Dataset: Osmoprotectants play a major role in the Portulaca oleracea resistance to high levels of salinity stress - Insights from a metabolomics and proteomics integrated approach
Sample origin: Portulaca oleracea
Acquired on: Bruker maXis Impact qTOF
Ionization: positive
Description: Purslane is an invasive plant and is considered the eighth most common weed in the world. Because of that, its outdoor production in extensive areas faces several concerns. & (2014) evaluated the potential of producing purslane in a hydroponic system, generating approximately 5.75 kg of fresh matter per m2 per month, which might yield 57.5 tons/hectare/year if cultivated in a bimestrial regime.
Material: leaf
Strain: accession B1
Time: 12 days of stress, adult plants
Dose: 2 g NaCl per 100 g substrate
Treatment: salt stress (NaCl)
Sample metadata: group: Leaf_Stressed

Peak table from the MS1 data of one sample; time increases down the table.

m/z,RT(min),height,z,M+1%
678.621,6.75,9.9e2,-,-
766.643,6.76,1.0e3,-,-
300.896,6.76,8.9e2,-,-
778.568,6.77,8.7e2,-,-
315.157,6.77,8.6e2,-,-
808.597,6.78,1.0e3,-,-
431.243,6.78,9.6e2,-,-
1013.228,6.78,8.5e2,-,-
662.485,6.79,8.3e2,-,-
933.346,6.80,1.2e3,-,-
495.835,6.80,1.0e3,-,-
473.830,6.80,9.0e2,-,-
438.381,6.81,1.0e3,-,-
368.425,6.81,9.1e2,-,-
835.942,6.82,9.4e2,-,-
664.465,6.82,8.7e2,-,-
762.813,6.82,8.2e2,-,-
839.104,6.83,9.6e2,-,-
371.228,6.83,8.4e2,-,-
1071.270,6.84,9.1e2,-,-
844.672,6.84,1.6e3,-,-
482.407,6.84,1.3e3,-,-
1010.402,6.85,9.0e2,-,-
751.539,6.86,9.1e2,-,-
777.900,6.86,8.8e2,-,-
603.491,6.87,1.0e3,-,-
430.915,6.87,9.6e2,-,-
766.633,6.87,8.4e2,-,-
1041.748,6.87,8.4e2,-,-
913.999,6.87,8.2e2,-,-
874.649,6.88,1.0e3,-,-
971.707,6.88,9.6e2,-,-
1031.800,6.88,9.1e2,-,-
984.209,6.89,8.6e2,-,-
836.612,6.89,8.5e2,-,-
1051.726,6.89,9.9e2,-,-
758.560,6.89,9.2e2,-,-
875.305,6.89,9.0e2,-,-
582.561,6.90,1.1e3,-,-
955.188,6.90,1.0e3,-,-
433.333,6.90,1.0e3,-,-
855.958,6.90,1.0e3,-,-
1042.249,6.90,9.9e2,-,-
952.360,6.91,8.2e2,-,-
926.167,6.92,9.5e2,-,-
1029.749,6.92,9.5e2,-,-
896.644,6.93,1.5e3,-,-
954.687,6.93,1.2e3,-,-
681.830,6.93,9.2e2,-,-
324.155,6.93,8.4e2,-,-
933.013,6.93,8.3e2,-,-
899.748,6.94,9.8e2,-,-
700.512,6.94,9.7e2,-,-
720.193,6.94,8.7e2,-,-
894.654,6.94,8.7e2,-,-
353.268,6.94,1.0e3,-,-
874.969,6.94,9.0e2,-,-
661.815,6.97,9.6e2,3,82
722.519,6.97,9.1e2,-,-
297.243,6.97,9.1e2,-,-
552.515,6.98,1.1e3,-,-
719.858,6.98,8.2e2,-,-
867.623,6.99,9.5e2,-,-
1035.749,6.99,9.0e2,-,-
855.623,6.99,1.2e3,-,-
486.308,6.99,1.0e3,-,-
797.916,6.99,9.4e2,-,-
1074.712,7.00,1.1e3,-,-
897.145,7.01,9.5e2,-,-
284.958,7.02,2.3e3,-,-
324.154,7.02,1.0e3,-,-
509.850,7.03,1.0e3,-,-
797.248,7.03,9.1e2,-,-
868.124,7.04,9.8e2,-,-
378.900,7.04,9.2e2,-,-
1010.739,7.05,1.0e3,-,-
809.581,7.05,9.4e2,-,-
331.923,7.05,9.2e2,-,-
855.958,7.06,1.0e3,-,-
983.707,7.06,1.0e3,-,-
359.317,7.06,9.4e2,-,-
932.678,7.06,8.2e2,-,-
777.898,7.07,1.1e3,-,-
700.553,7.08,1.0e3,-,-
1057.735,7.09,1.4e3,1,84
1052.779,7.09,1.4e3,1,85
681.496,7.10,1.1e3,-,-
354.286,7.11,1.1e3,-,-
1013.228,7.11,9.8e2,-,-
495.835,7.12,9.2e2,-,-
1073.710,7.13,1.3e3,-,-
1521.975,7.13,9.1e2,-,-
489.806,7.14,1.0e3,-,-
587.360,7.15,1.5e3,-,-
297.879,7.15,1.0e3,-,-
681.163,7.15,1.0e3,-,-
654.333,7.15,8.9e2,-,-
751.539,7.18,9.0e2,-,-
1068.445,7.19,8.2e2,-,-
816.598,7.19,1.3e3,-,-
971.705,7.19,9.7e2,-,-
984.209,7.19,8.4e2,-,-
781.062,7.19,8.2e2,-,-
431.243,7.20,1.0e3,-,-
810.083,7.20,8.3e2,-,-
1012.730,7.20,8.2e2,-,-
573.524,7.22,1.4e3,-,-
541.475,7.22,9.1e2,-,-
468.391,7.22,8.4e2,-,-
926.168,7.23,9.3e2,-,-
629.551,7.23,9.1e2,-,-
1071.273,7.23,8.4e2,-,-
589.498,7.24,1.7e3,-,-
520.548,7.24,1.1e3,-,-
1029.749,7.24,1.1e3,-,-
899.750,7.24,9.4e2,-,-
599.461,7.24,9.3e2,-,-
525.502,7.24,9.2e2,-,-
826.632,7.24,1.8e3,-,-
345.134,7.24,1.2e3,-,-
758.224,7.24,1.1e3,-,-
902.553,7.24,8.2e2,-,-
306.895,7.25,1.1e3,-,-
700.555,7.26,8.3e2,-,-
827.637,7.27,1.1e3,-,-
578.530,7.27,9.1e2,-,-
550.630,7.27,8.5e2,-,-
913.666,7.27,8.4e2,-,-
739.206,7.27,8.2e2,-,-
295.300,7.28,9.3e2,-,-
887.570,7.29,1.0e3,-,-
583.486,7.29,8.2e2,-,-
777.900,7.29,1.1e3,-,-
904.569,7.30,2.3e3,1,44
901.549,7.30,1.1e3,-,-
894.651,7.30,9.4e2,-,-
836.274,7.31,1.1e3,-,-
933.013,7.31,1.1e3,-,-
509.851,7.31,9.6e2,-,-
397.273,7.32,9.6e2,-,-
855.290,7.32,8.1e2,-,-
720.192,7.33,1.0e3,-,-
814.636,7.33,1.2e3,-,-
468.392,7.33,9.1e2,-,-
424.898,7.34,1.3e3,-,-
371.229,7.34,1.1e3,-,-
925.665,7.34,9.3e2,2,92
1013.233,7.34,8.6e2,-,-
739.539,7.35,1.1e3,-,-
345.138,7.35,9.2e2,-,-
623.454,7.35,8.3e2,-,-
780.559,7.36,1.6e3,-,-
329.006,7.36,1.4e3,-,-
809.582,7.36,1.1e3,-,-
300.896,7.36,1.1e3,-,-
897.144,7.36,1.1e3,-,-
913.668,7.36,9.7e2,-,-
933.348,7.36,8.8e2,-,-
855.955,7.37,9.4e2,-,-
719.859,7.37,9.2e2,-,-
428.427,7.38,1.6e3,-,-
758.887,7.38,1.3e3,-,-
433.382,7.38,1.3e3,-,-
452.396,7.38,8.7e2,-,-
411.400,7.38,1.8e3,-,-
661.817,7.38,9.4e2,-,-
839.103,7.38,8.7e2,-,-
471.797,7.39,8.8e2,-,-
926.168,7.39,8.5e2,-,-
449.356,7.40,1.4e3,-,-
777.899,7.40,1.0e3,3,108
430.914,7.40,9.8e2,-,-
313.277,7.40,9.4e2,-,-
870.688,7.42,1.1e3,-,-
722.517,7.42,9.0e2,-,-
614.575,7.43,9.4e2,-,-
984.207,7.43,9.2e2,-,-
836.275,7.43,8.3e2,3,119
297.243,7.43,1.0e3,-,-
473.831,7.43,9.4e2,-,-
378.901,7.43,9.2e2,-,-
458.263,7.43,8.2e2,-,-
635.503,7.44,1.5e3,-,-
470.334,7.44,1.2e3,-,-
700.510,7.45,1.1e3,-,-
952.700,7.45,9.8e2,-,-
619.529,7.46,1.2e3,-,-
360.324,7.46,9.1e2,-,-
406.331,7.47,1.1e3,-,-
438.381,7.48,8.7e2,-,-
878.708,7.48,1.2e3,-,-
784.586,7.49,8.3e2,-,-
857.686,7.50,1.9e3,-,-
1129.311,7.50,8.2e2,-,-
879.712,7.51,1.1e3,-,-
299.259,7.51,8.4e2,-,-
313.274,7.51,8.2e2,-,-
297.879,7.52,1.2e3,-,-
816.930,7.52,1.1e3,-,-
509.851,7.52,9.6e2,-,-
